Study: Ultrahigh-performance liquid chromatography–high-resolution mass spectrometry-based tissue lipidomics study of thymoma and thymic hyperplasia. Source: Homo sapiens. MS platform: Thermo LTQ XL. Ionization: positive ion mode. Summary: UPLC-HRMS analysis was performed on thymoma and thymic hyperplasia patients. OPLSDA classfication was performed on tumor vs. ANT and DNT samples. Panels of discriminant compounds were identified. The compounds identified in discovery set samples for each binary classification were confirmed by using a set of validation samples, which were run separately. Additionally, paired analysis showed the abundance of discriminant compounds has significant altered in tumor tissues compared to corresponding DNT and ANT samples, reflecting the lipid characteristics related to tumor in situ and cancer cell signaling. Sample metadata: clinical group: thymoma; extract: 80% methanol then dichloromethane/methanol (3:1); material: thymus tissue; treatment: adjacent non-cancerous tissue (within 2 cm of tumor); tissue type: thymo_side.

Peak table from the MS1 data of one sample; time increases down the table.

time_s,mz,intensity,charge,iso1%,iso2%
1006,870.703,1.6e4,-,-,-
1006,931.853,1.3e4,-,-,-
1006,221.916,1.1e4,-,-,-
1006,875.021,1.0e4,-,-,-
1006,892.798,8.6e3,-,-,-
1006,190.882,7.0e3,-,-,-
1006,857.744,5.8e3,-,-,-
1007,218.700,4.1e4,2,21,-
1007,225.204,2.9e4,-,-,-
1007,218.950,2.3e4,-,-,-
1007,384.332,2.3e4,-,-,-
1007,901.888,2.3e4,-,-,-
1007,273.494,2.0e4,-,-,-
1007,931.838,1.7e4,-,-,-
1007,1045.853,1.4e4,-,-,-
1007,225.454,1.4e4,-,-,-
1007,875.061,1.3e4,-,-,-
1007,874.544,1.1e4,2,102,-
1007,384.373,1.0e4,-,-,-
1007,198.230,1.0e4,-,-,-
1007,218.825,9.6e3,-,-,-
1007,903.954,8.9e3,-,-,-
1007,212.196,8.9e3,-,-,-
1007,942.824,7.6e3,-,-,-
1007,1071.871,7.1e3,-,-,-
1008,903.841,4.6e4,-,-,-
1008,338.326,2.1e4,-,-,-
1008,429.483,1.9e4,-,-,-
1008,966.329,1.9e4,-,-,-
1008,918.812,1.7e4,-,-,-
1008,883.774,1.5e4,1,53,-
1008,601.486,1.4e4,-,-,-
1008,956.859,1.3e4,-,-,-
1008,315.539,1.3e4,-,-,-
1008,618.454,1.3e4,-,-,-
1008,198.067,1.3e4,-,-,-
1008,241.585,1.2e4,-,-,-
1008,917.808,9.0e3,-,-,-
1008,283.839,8.7e3,-,-,-
1008,792.587,8.1e3,-,-,-
1008,843.684,8.1e3,-,-,-
1008,577.489,7.0e3,-,-,-
1008,283.451,5.5e3,-,-,-
1009,853.726,4.8e4,1,50,-
1009,200.019,3.1e4,-,-,-
1009,848.814,3.1e4,1,49,-
1009,874.923,2.4e4,1,89,-
1009,338.332,2.4e4,-,-,-
1009,875.891,2.2e4,-,-,-
1009,874.618,1.8e4,3,116,-
1009,900.946,1.8e4,-,-,-
1009,800.064,1.8e4,-,-,-
1009,848.829,1.7e4,-,-,-
1009,875.948,1.5e4,-,-,-
1009,822.779,1.4e4,-,-,-
1009,294.577,7.3e3,-,-,-
1009,287.074,6.5e3,-,-,-
1009,199.968,4.9e3,-,-,-
1009,198.146,4.8e4,-,-,-
1009,905.824,3.9e4,1,23,-
1009,102.981,3.9e4,-,-,-
1009,869.702,2.9e4,-,-,-
1009,900.973,1.3e4,-,-,-
1009,856.776,1.3e4,-,-,-
1009,874.980,1.2e4,-,-,-
1009,339.334,1.2e4,-,-,-
1009,945.830,1.1e4,-,-,-
1009,871.762,1.0e4,-,-,-
1009,383.335,9.5e3,-,-,-
1009,848.843,9.4e3,-,-,-
1009,790.559,8.9e3,-,-,-
1009,943.831,7.3e3,-,-,-
1010,881.745,3.4e4,-,-,-
1010,877.819,2.8e4,-,-,-
1010,942.847,1.4e4,1,93,-
1010,874.585,8.6e3,-,-,-
1011,874.733,4.0e4,1,59,-
1011,954.847,3.1e4,-,-,-
1011,200.017,2.4e4,-,-,-
1011,827.711,1.8e4,1,34,-
1011,902.749,1.4e4,1,61,-
1012,978.848,1.3e4,1,69,-
1012,919.713,8.1e3,-,-,-
1012,172.064,5.8e3,-,-,-
1012,874.547,5.3e3,-,-,-
1013,844.741,5.5e3,-,-,-
1013,279.094,3.8e3,-,-,-
1014,955.851,2.2e4,-,-,-
1014,917.834,2.0e4,-,-,-
1014,947.746,9.1e3,-,-,-
1014,875.029,7.7e3,-,-,-
1014,942.820,7.1e3,-,-,-
1014,923.789,7.1e3,-,-,-
1014,930.807,6.6e3,-,-,-
1014,144.065,3.9e3,-,-,-
1015,104.070,9.3e3,-,-,-
1015,455.420,4.6e3,-,-,-
1015,337.329,3.9e3,-,-,-
1016,914.815,3.6e4,1,66,-
1016,121.120,1.3e4,-,-,-
